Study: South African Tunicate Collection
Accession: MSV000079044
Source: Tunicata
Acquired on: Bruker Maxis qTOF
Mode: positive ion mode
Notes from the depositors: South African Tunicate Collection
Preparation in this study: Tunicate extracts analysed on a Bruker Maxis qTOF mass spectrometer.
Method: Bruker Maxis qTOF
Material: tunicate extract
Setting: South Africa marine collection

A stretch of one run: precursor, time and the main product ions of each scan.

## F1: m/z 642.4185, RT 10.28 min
mz <- c(262.145, 280.152, 532.278, 584.388, 586.402, 639.406, 639.946, 640.447, 640.528, 642.426)
intensity <- c(9, 12, 9, 11, 9, 11, 12, 10, 11, 100)

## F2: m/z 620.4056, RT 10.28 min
mz <- c(157.126, 166.093, 177.113, 280.156, 331.213, 335.198, 617.454, 617.928, 618.436, 620.412)
intensity <- c(7, 8, 7, 8, 8, 6, 8, 25, 15, 100)

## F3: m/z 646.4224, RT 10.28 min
mz <- c(223.100, 280.151, 474.286, 642.417, 642.918, 643.422, 643.579, 644.411, 644.587, 646.428)
intensity <- c(14, 14, 33, 15, 23, 15, 17, 67, 17, 100)

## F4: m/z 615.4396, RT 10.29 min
mz <- c(157.120, 461.398, 569.309, 606.936, 609.421, 609.918, 613.341, 613.438, 613.504, 615.442)
intensity <- c(10, 9, 10, 10, 16, 12, 9, 10, 10, 100)

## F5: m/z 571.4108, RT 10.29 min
mz <- c(179.067, 181.049, 233.176, 235.058, 253.072, 271.077, 310.130, 327.143, 569.398, 571.419)
intensity <- c(7, 10, 8, 6, 29, 7, 7, 7, 8, 100)

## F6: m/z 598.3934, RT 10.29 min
mz <- c(199.126, 221.139, 236.126, 251.135, 358.277, 587.914, 595.378, 595.913, 596.422, 598.397)
intensity <- c(9, 11, 7, 6, 9, 8, 7, 9, 13, 100)

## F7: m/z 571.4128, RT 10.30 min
mz <- c(161.059, 163.076, 181.052, 207.064, 225.076, 235.060, 253.070, 327.142, 569.318, 571.419)
intensity <- c(12, 19, 20, 7, 6, 7, 22, 11, 7, 100)

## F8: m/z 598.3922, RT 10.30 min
mz <- c(221.140, 243.149, 298.165, 333.174, 535.478, 587.911, 595.360, 595.920, 596.425, 598.397)
intensity <- c(6, 6, 6, 5, 6, 7, 7, 9, 15, 100)

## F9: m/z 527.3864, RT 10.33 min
mz <- c(139.081, 181.162, 189.138, 213.090, 243.121, 274.318, 331.168, 525.288, 525.367, 527.391)
intensity <- c(5, 5, 5, 5, 3, 5, 5, 6, 11, 100)

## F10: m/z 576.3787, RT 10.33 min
mz <- c(177.114, 408.272, 465.260, 565.386, 566.398, 573.424, 573.908, 574.286, 574.414, 574.515)
intensity <- c(49, 33, 56, 59, 51, 47, 45, 36, 100, 42)

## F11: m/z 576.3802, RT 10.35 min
mz <- c(184.078, 313.277, 565.387, 565.904, 566.388, 573.397, 573.906, 574.414, 574.553, 576.383)
intensity <- c(8, 6, 8, 8, 7, 6, 15, 21, 6, 100)

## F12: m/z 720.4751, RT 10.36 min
mz <- c(101.059, 117.089, 175.135, 184.074, 334.165, 356.352, 477.315, 718.002, 718.500, 720.481)
intensity <- c(10, 8, 8, 13, 8, 10, 11, 16, 20, 100)

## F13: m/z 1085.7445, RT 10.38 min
mz <- c(153.056, 184.069, 203.145, 504.376, 559.515, 582.353, 659.465, 1080.804, 1081.773, 1085.750)
intensity <- c(5, 7, 5, 5, 6, 5, 10, 6, 6, 100)

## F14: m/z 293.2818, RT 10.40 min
mz <- c(69.908, 126.089, 180.184, 237.214, 255.266, 275.270, 283.282, 291.196, 291.267, 293.283)
intensity <- c(8, 6, 7, 10, 7, 8, 7, 7, 15, 100)

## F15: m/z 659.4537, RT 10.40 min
mz <- c(269.151, 331.199, 333.146, 334.130, 353.206, 417.275, 446.283, 487.313, 547.341, 659.456)
intensity <- c(12, 10, 12, 12, 12, 9, 8, 8, 15, 100)

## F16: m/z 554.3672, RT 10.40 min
mz <- c(236.127, 254.136, 366.268, 391.285, 392.285, 417.728, 443.282, 551.894, 552.397, 554.374)
intensity <- c(23, 12, 13, 21, 12, 12, 11, 19, 21, 100)

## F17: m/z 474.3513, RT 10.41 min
mz <- c(125.058, 135.039, 153.054, 171.065, 172.069, 178.105, 283.197, 395.321, 459.104, 474.356)
intensity <- c(7, 6, 21, 13, 7, 4, 12, 4, 4, 100)

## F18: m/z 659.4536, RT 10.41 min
mz <- c(126.053, 223.143, 333.141, 353.207, 358.250, 381.273, 443.326, 599.437, 600.446, 659.459)
intensity <- c(10, 13, 22, 16, 8, 15, 11, 15, 11, 100)

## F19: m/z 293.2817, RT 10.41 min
mz <- c(110.064, 138.088, 143.087, 155.107, 191.076, 207.219, 274.258, 275.279, 291.271, 293.283)
intensity <- c(8, 8, 8, 10, 8, 9, 8, 11, 18, 100)

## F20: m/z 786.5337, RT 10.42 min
mz <- c(184.074, 393.295, 394.303, 413.265, 414.269, 474.357, 475.355, 784.058, 784.559, 786.537)
intensity <- c(46, 35, 22, 25, 13, 23, 11, 19, 12, 100)

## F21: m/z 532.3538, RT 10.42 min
mz <- c(139.076, 277.144, 277.249, 521.872, 525.294, 529.411, 530.344, 530.376, 530.414, 532.358)
intensity <- c(10, 16, 30, 10, 12, 9, 14, 10, 12, 100)

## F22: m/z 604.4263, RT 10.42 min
mz <- c(186.124, 446.283, 449.397, 450.399, 451.412, 452.426, 587.461, 601.459, 602.372, 604.427)
intensity <- c(9, 10, 100, 52, 15, 9, 10, 9, 10, 16)

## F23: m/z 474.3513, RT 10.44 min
mz <- c(131.052, 249.068, 305.130, 307.099, 361.193, 362.221, 413.269, 417.254, 472.342, 474.357)
intensity <- c(4, 10, 12, 4, 6, 5, 7, 4, 6, 100)

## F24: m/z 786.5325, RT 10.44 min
mz <- c(184.075, 393.298, 394.303, 395.308, 413.268, 414.269, 415.274, 784.058, 784.570, 786.540)
intensity <- c(23, 100, 37, 10, 51, 23, 7, 10, 8, 58)

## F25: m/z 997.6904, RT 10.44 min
mz <- c(133.083, 184.074, 474.355, 605.410, 617.507, 993.738, 994.685, 994.755, 995.644, 997.700)
intensity <- c(3, 10, 4, 5, 3, 4, 4, 3, 3, 100)

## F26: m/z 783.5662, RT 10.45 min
mz <- c(117.091, 175.131, 184.075, 301.142, 391.283, 393.298, 394.302, 395.303, 413.267, 414.269)
intensity <- c(2, 2, 7, 6, 7, 100, 26, 6, 56, 15)

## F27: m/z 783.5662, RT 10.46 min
mz <- c(189.013, 301.141, 302.146, 391.283, 392.286, 393.298, 394.303, 395.301, 413.267, 414.270)
intensity <- c(2, 8, 3, 15, 7, 100, 27, 5, 70, 18)

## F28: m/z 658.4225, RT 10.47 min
mz <- c(228.138, 246.148, 247.138, 274.144, 292.155, 374.158, 486.280, 598.407, 599.413, 658.427)
intensity <- c(14, 22, 8, 20, 16, 9, 11, 15, 10, 100)

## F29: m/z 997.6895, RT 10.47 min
mz <- c(97.065, 184.073, 302.103, 324.882, 413.268, 604.423, 607.369, 993.753, 994.776, 997.699)
intensity <- c(7, 9, 7, 7, 10, 10, 10, 8, 8, 100)

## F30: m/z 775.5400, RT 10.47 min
mz <- c(117.089, 175.135, 184.074, 215.147, 233.177, 273.184, 331.226, 391.283, 413.266, 589.555)
intensity <- c(47, 26, 91, 25, 34, 26, 37, 50, 100, 35)

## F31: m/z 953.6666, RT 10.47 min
mz <- c(184.073, 414.271, 477.318, 558.369, 559.514, 560.391, 561.539, 565.350, 949.724, 953.674)
intensity <- c(8, 5, 4, 4, 7, 6, 4, 5, 4, 100)

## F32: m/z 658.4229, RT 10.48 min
mz <- c(228.138, 246.149, 274.146, 292.154, 486.282, 487.278, 538.387, 598.409, 599.417, 658.430)
intensity <- c(6, 6, 10, 16, 14, 6, 6, 11, 9, 100)

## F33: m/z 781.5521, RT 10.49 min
mz <- c(189.016, 279.158, 301.142, 391.283, 392.286, 393.297, 394.302, 413.268, 414.270, 415.272)
intensity <- c(3, 2, 8, 84, 19, 30, 4, 100, 29, 7)

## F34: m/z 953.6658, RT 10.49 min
mz <- c(240.039, 413.268, 559.517, 560.405, 560.519, 563.385, 949.730, 950.614, 950.709, 953.675)
intensity <- c(4, 8, 7, 7, 4, 4, 6, 4, 4, 100)

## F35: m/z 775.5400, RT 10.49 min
mz <- c(117.091, 175.133, 184.073, 233.176, 244.166, 273.188, 331.226, 391.283, 413.266, 775.551)
intensity <- c(26, 21, 60, 16, 23, 26, 25, 81, 100, 21)

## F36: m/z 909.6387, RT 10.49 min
mz <- c(184.077, 306.158, 313.030, 413.263, 414.286, 521.350, 523.335, 523.389, 906.645, 909.648)
intensity <- c(8, 4, 4, 8, 4, 6, 4, 7, 4, 100)

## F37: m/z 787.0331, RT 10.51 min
mz <- c(184.074, 391.285, 392.287, 393.296, 413.270, 414.272, 415.274, 784.064, 784.560, 787.043)
intensity <- c(41, 8, 14, 15, 14, 12, 10, 8, 20, 100)

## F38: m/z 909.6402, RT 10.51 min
mz <- c(184.076, 266.142, 413.273, 659.422, 905.118, 905.600, 905.702, 906.627, 906.713, 909.653)
intensity <- c(8, 4, 3, 3, 6, 3, 3, 4, 4, 100)

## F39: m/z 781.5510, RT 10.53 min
mz <- c(184.072, 301.142, 311.720, 391.283, 392.287, 393.291, 413.269, 414.271, 447.302, 779.520)
intensity <- c(17, 17, 5, 69, 29, 11, 100, 24, 6, 7)

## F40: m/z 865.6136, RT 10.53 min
mz <- c(184.074, 249.176, 364.748, 391.281, 440.252, 463.755, 486.364, 601.829, 863.599, 865.623)
intensity <- c(12, 4, 4, 9, 4, 3, 4, 4, 4, 100)

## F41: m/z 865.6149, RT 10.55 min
mz <- c(184.076, 215.146, 269.705, 301.146, 401.230, 486.354, 574.407, 862.596, 863.753, 865.620)
intensity <- c(11, 4, 4, 5, 4, 14, 6, 10, 5, 100)

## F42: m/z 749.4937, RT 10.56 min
mz <- c(101.057, 133.085, 184.074, 486.352, 563.535, 745.491, 746.503, 747.018, 747.530, 749.499)
intensity <- c(14, 11, 51, 15, 17, 10, 10, 26, 21, 100)

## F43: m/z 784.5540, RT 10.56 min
mz <- c(168.080, 184.073, 391.282, 413.272, 414.269, 486.357, 563.386, 621.411, 781.162, 782.582)
intensity <- c(35, 100, 50, 36, 43, 27, 23, 21, 26, 23)

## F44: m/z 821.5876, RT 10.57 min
mz <- c(95.084, 104.109, 146.983, 184.075, 185.076, 572.381, 808.623, 818.611, 819.681, 821.598)
intensity <- c(3, 4, 3, 73, 5, 3, 3, 3, 4, 100)

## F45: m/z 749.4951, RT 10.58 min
mz <- c(184.074, 217.150, 325.269, 563.533, 738.500, 746.625, 747.022, 747.316, 747.516, 749.501)
intensity <- c(17, 6, 6, 8, 5, 8, 17, 5, 17, 100)

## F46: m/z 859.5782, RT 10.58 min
mz <- c(117.094, 184.074, 330.235, 381.293, 486.357, 487.362, 798.526, 855.635, 857.615, 859.587)
intensity <- c(9, 23, 8, 8, 17, 15, 8, 9, 29, 100)

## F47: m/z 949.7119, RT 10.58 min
mz <- c(176.115, 262.104, 374.231, 483.363, 486.355, 487.359, 488.372, 491.341, 559.514, 829.632)
intensity <- c(7, 7, 12, 10, 100, 52, 7, 7, 7, 7)

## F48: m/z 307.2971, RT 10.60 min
mz <- c(153.132, 165.162, 182.059, 209.209, 213.239, 251.235, 291.298, 304.313, 305.163, 305.293)
intensity <- c(54, 38, 36, 39, 60, 25, 25, 28, 40, 100)

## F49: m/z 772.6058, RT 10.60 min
mz <- c(133.085, 175.134, 184.075, 185.075, 264.189, 272.179, 273.185, 563.372, 589.553, 769.504)
intensity <- c(18, 24, 100, 23, 23, 20, 19, 18, 26, 19)

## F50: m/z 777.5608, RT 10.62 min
mz <- c(184.075, 185.123, 186.122, 272.184, 376.212, 550.857, 589.558, 592.572, 775.621, 777.568)
intensity <- c(51, 9, 10, 7, 8, 7, 12, 7, 7, 100)

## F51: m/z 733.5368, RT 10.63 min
mz <- c(142.944, 171.090, 184.074, 271.076, 292.223, 347.206, 589.539, 731.482, 731.572, 733.545)
intensity <- c(4, 4, 15, 4, 4, 7, 4, 4, 9, 100)

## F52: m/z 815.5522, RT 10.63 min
mz <- c(117.091, 175.137, 184.074, 233.176, 338.347, 479.330, 812.548, 813.084, 813.580, 815.560)
intensity <- c(10, 9, 53, 11, 13, 12, 9, 22, 19, 100)

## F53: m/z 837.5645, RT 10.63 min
mz <- c(184.073, 275.184, 333.167, 502.258, 679.458, 833.521, 835.084, 835.589, 835.688, 837.573)
intensity <- c(40, 11, 12, 11, 13, 10, 27, 23, 16, 100)

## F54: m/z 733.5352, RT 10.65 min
mz <- c(117.093, 133.083, 184.075, 253.067, 265.169, 589.570, 699.479, 705.515, 730.459, 733.542)
intensity <- c(8, 7, 21, 7, 7, 7, 9, 7, 8, 100)

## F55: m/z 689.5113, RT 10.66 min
mz <- c(157.140, 297.873, 373.246, 549.479, 679.997, 686.467, 686.594, 687.469, 687.486, 689.515)
intensity <- c(3, 3, 3, 4, 4, 4, 6, 6, 5, 100)

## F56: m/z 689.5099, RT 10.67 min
mz <- c(184.072, 341.167, 570.088, 648.343, 660.470, 685.564, 687.411, 687.459, 687.512, 689.514)
intensity <- c(4, 3, 4, 3, 5, 3, 3, 5, 5, 100)

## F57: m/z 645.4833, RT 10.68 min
mz <- c(307.301, 308.299, 311.253, 312.323, 333.160, 641.538, 643.407, 643.468, 643.535, 645.489)
intensity <- c(16, 6, 4, 3, 3, 3, 3, 4, 4, 100)

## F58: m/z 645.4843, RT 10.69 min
mz <- c(175.127, 186.120, 238.118, 279.177, 307.297, 312.326, 642.444, 642.620, 643.425, 645.490)
intensity <- c(3, 4, 3, 3, 10, 3, 3, 3, 3, 100)

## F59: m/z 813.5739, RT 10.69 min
mz <- c(115.075, 117.090, 157.105, 175.130, 184.072, 233.179, 349.260, 810.572, 811.104, 813.579)
intensity <- c(17, 23, 17, 38, 61, 16, 21, 17, 17, 100)

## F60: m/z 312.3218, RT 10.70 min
mz <- c(149.059, 209.119, 237.117, 255.119, 293.170, 295.193, 310.137, 310.272, 312.325)
intensity <- c(8, 9, 7, 5, 10, 10, 5, 5, 100)

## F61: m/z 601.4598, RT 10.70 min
mz <- c(108.081, 133.104, 173.150, 204.161, 449.394, 541.911, 586.425, 599.440, 599.923, 601.464)
intensity <- c(4, 6, 5, 4, 5, 5, 5, 6, 6, 100)

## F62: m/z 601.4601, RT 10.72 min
mz <- c(265.245, 276.158, 302.211, 304.158, 322.168, 449.399, 587.429, 599.393, 599.444, 601.466)
intensity <- c(3, 4, 4, 4, 6, 6, 4, 4, 5, 100)

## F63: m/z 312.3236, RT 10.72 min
mz <- c(130.121, 141.072, 146.096, 153.054, 209.120, 237.115, 238.119, 290.292, 310.305, 312.326)
intensity <- c(7, 6, 8, 8, 16, 20, 10, 9, 9, 100)

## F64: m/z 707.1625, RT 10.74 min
mz <- c(184.072, 287.013, 299.066, 355.076, 357.071, 373.101, 431.090, 446.119, 448.117, 707.171)
intensity <- c(15, 6, 7, 7, 10, 7, 8, 6, 7, 100)

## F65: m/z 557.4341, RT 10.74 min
mz <- c(133.964, 201.115, 207.136, 380.758, 399.312, 429.698, 554.597, 555.364, 555.419, 557.438)
intensity <- c(4, 4, 6, 4, 8, 4, 4, 7, 7, 100)

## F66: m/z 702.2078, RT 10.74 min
mz <- c(223.063, 285.010, 297.083, 299.062, 355.069, 371.102, 372.102, 373.098, 429.088, 445.118)
intensity <- c(84, 52, 39, 41, 77, 100, 83, 46, 42, 84)

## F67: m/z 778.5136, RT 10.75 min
mz <- c(168.079, 184.074, 185.078, 774.507, 775.509, 775.629, 776.045, 776.540, 776.655, 778.520)
intensity <- c(21, 58, 13, 23, 26, 13, 28, 18, 14, 100)

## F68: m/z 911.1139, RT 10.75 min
mz <- c(117.092, 175.134, 200.096, 329.252, 505.326, 593.394, 594.398, 908.644, 909.149, 911.125)
intensity <- c(18, 18, 17, 15, 14, 29, 20, 24, 20, 100)

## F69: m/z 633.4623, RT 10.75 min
mz <- c(173.075, 179.124, 184.073, 521.316, 630.082, 630.412, 630.449, 630.554, 631.410, 633.469)
intensity <- c(7, 7, 8, 6, 8, 16, 9, 8, 11, 100)

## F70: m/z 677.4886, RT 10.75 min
mz <- c(157.124, 193.083, 205.081, 233.074, 237.077, 250.823, 674.461, 675.464, 675.638, 677.497)
intensity <- c(6, 7, 6, 7, 7, 5, 8, 10, 5, 100)

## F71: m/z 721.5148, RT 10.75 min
mz <- c(166.093, 184.073, 259.845, 333.167, 363.908, 505.955, 685.448, 719.486, 719.548, 721.523)
intensity <- c(5, 11, 5, 9, 6, 6, 6, 14, 6, 100)

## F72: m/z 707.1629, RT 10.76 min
mz <- c(223.063, 286.006, 299.060, 355.069, 356.071, 371.099, 372.102, 373.100, 446.117, 707.167)
intensity <- c(6, 6, 5, 5, 6, 7, 8, 6, 5, 100)

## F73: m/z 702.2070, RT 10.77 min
mz <- c(223.064, 285.009, 299.062, 355.070, 356.072, 359.028, 371.100, 372.101, 429.086, 445.122)
intensity <- c(42, 42, 44, 69, 22, 34, 100, 38, 36, 78)

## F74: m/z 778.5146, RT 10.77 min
mz <- c(157.120, 184.073, 351.188, 731.149, 774.514, 775.522, 775.597, 776.038, 776.525, 778.521)
intensity <- c(5, 28, 8, 6, 10, 24, 7, 17, 20, 100)

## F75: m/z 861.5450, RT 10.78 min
mz <- c(163.113, 184.072, 415.175, 471.235, 472.242, 527.299, 528.302, 693.360, 731.411, 861.544)
intensity <- c(31, 30, 100, 80, 38, 77, 32, 56, 35, 35)

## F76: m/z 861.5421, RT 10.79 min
mz <- c(415.175, 416.176, 471.237, 527.299, 528.300, 637.299, 693.360, 694.364, 749.423, 750.430)
intensity <- c(97, 32, 87, 100, 33, 35, 66, 45, 52, 28)

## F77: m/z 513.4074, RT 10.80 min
mz <- c(148.124, 213.079, 255.154, 511.249, 511.395, 511.513, 513.412)
intensity <- c(2, 2, 2, 2, 9, 3, 100)

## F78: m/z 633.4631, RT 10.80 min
mz <- c(117.092, 243.111, 267.186, 291.234, 500.969, 507.333, 631.433, 631.550, 631.923, 633.468)
intensity <- c(3, 3, 3, 3, 3, 4, 4, 3, 2, 100)

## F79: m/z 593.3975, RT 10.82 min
mz <- c(167.071, 195.064, 213.077, 310.307, 533.384, 589.443, 590.445, 591.389, 591.444, 593.400)
intensity <- c(10, 10, 19, 19, 11, 14, 63, 100, 46, 90)

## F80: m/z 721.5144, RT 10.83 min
mz <- c(184.071, 265.249, 333.164, 381.298, 607.331, 679.464, 717.559, 718.626, 719.474, 721.521)
intensity <- c(9, 4, 4, 4, 4, 4, 5, 4, 11, 100)

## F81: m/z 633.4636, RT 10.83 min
mz <- c(123.081, 171.060, 230.114, 283.269, 485.344, 507.327, 630.471, 631.437, 631.623, 633.470)
intensity <- c(3, 3, 3, 2, 2, 2, 2, 4, 3, 100)

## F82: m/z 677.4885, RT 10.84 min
mz <- c(250.145, 293.171, 294.141, 303.132, 335.228, 441.284, 674.453, 675.466, 675.938, 677.498)
intensity <- c(3, 2, 3, 3, 3, 4, 9, 7, 3, 100)

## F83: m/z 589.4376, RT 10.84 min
mz <- c(121.066, 199.095, 211.063, 213.071, 367.134, 453.290, 479.261, 586.549, 587.416, 589.443)
intensity <- c(4, 4, 7, 7, 3, 4, 5, 4, 5, 100)

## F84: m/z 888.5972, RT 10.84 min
mz <- c(117.090, 184.076, 533.377, 884.582, 885.529, 885.576, 885.713, 886.134, 886.622, 888.603)
intensity <- c(9, 12, 7, 9, 14, 7, 8, 18, 24, 100)

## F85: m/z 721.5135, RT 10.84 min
mz <- c(184.071, 425.352, 441.298, 663.453, 685.446, 718.508, 718.641, 719.474, 719.994, 721.521)
intensity <- c(7, 4, 4, 4, 6, 4, 4, 11, 5, 100)

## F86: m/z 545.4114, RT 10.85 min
mz <- c(142.058, 215.151, 402.748, 419.280, 447.310, 485.805, 503.815, 509.338, 543.382, 545.417)
intensity <- c(6, 5, 5, 6, 5, 5, 6, 5, 9, 100)

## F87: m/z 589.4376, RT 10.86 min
mz <- c(211.059, 307.116, 309.332, 335.216, 463.302, 479.265, 480.258, 587.393, 587.537, 589.443)
intensity <- c(5, 4, 4, 4, 4, 4, 3, 3, 3, 100)

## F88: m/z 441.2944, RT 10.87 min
mz <- c(95.047, 159.119, 355.335, 373.341, 423.375, 438.319, 439.247, 439.338, 441.298)
intensity <- c(8, 6, 9, 14, 12, 7, 9, 9, 100)

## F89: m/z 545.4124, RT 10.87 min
mz <- c(279.121, 293.159, 334.171, 361.194, 419.276, 436.311, 542.550, 542.851, 543.586, 545.418)
intensity <- c(4, 4, 5, 5, 8, 4, 5, 4, 6, 100)

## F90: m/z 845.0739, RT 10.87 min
mz <- c(117.091, 184.075, 342.747, 691.440, 783.536, 841.112, 842.099, 842.603, 843.103, 845.081)
intensity <- c(8, 22, 8, 6, 6, 7, 20, 14, 12, 100)

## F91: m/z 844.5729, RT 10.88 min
mz <- c(97.041, 184.071, 185.072, 233.175, 487.313, 841.600, 842.088, 842.598, 843.059, 844.576)
intensity <- c(6, 15, 6, 8, 6, 6, 16, 22, 7, 100)

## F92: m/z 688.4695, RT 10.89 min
mz <- c(205.085, 233.081, 251.091, 269.101, 308.149, 325.159, 628.453, 631.418, 686.450, 688.474)
intensity <- c(27, 34, 75, 57, 18, 26, 17, 32, 24, 100)

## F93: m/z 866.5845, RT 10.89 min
mz <- c(159.138, 215.146, 505.336, 863.563, 863.629, 863.837, 864.112, 864.530, 864.624, 866.590)
intensity <- c(12, 8, 9, 10, 8, 7, 17, 16, 24, 100)

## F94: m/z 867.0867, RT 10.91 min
mz <- c(179.110, 184.073, 433.328, 457.320, 863.645, 864.118, 864.612, 865.112, 865.583, 867.096)
intensity <- c(16, 16, 13, 9, 10, 13, 18, 11, 14, 100)

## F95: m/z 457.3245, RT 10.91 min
mz <- c(137.059, 205.127, 302.213, 414.257, 454.270, 455.313, 455.342, 457.329)
intensity <- c(6, 5, 4, 4, 4, 5, 11, 100)

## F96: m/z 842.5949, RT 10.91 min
mz <- c(117.090, 175.134, 184.072, 233.175, 291.218, 446.397, 839.642, 840.615, 841.084, 842.600)
intensity <- c(25, 24, 22, 24, 19, 18, 34, 17, 15, 100)

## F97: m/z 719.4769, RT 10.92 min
mz <- c(184.073, 303.196, 551.324, 663.449, 716.450, 716.518, 716.667, 717.018, 717.553, 719.479)
intensity <- c(26, 12, 14, 19, 11, 13, 10, 16, 19, 100)

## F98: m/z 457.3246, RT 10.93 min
mz <- c(135.119, 145.098, 163.115, 169.110, 179.107, 223.135, 454.356, 455.227, 455.315, 457.328)
intensity <- c(5, 4, 8, 6, 8, 7, 4, 7, 11, 100)

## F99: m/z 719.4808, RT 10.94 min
mz <- c(175.132, 184.075, 291.222, 483.334, 495.264, 715.504, 716.569, 717.006, 717.514, 719.488)
intensity <- c(12, 11, 11, 11, 13, 14, 16, 10, 33, 100)

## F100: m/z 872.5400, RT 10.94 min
mz <- c(179.111, 184.073, 326.174, 435.349, 441.295, 605.413, 812.534, 813.533, 870.600, 872.550)
intensity <- c(28, 16, 18, 17, 20, 19, 21, 15, 19, 100)
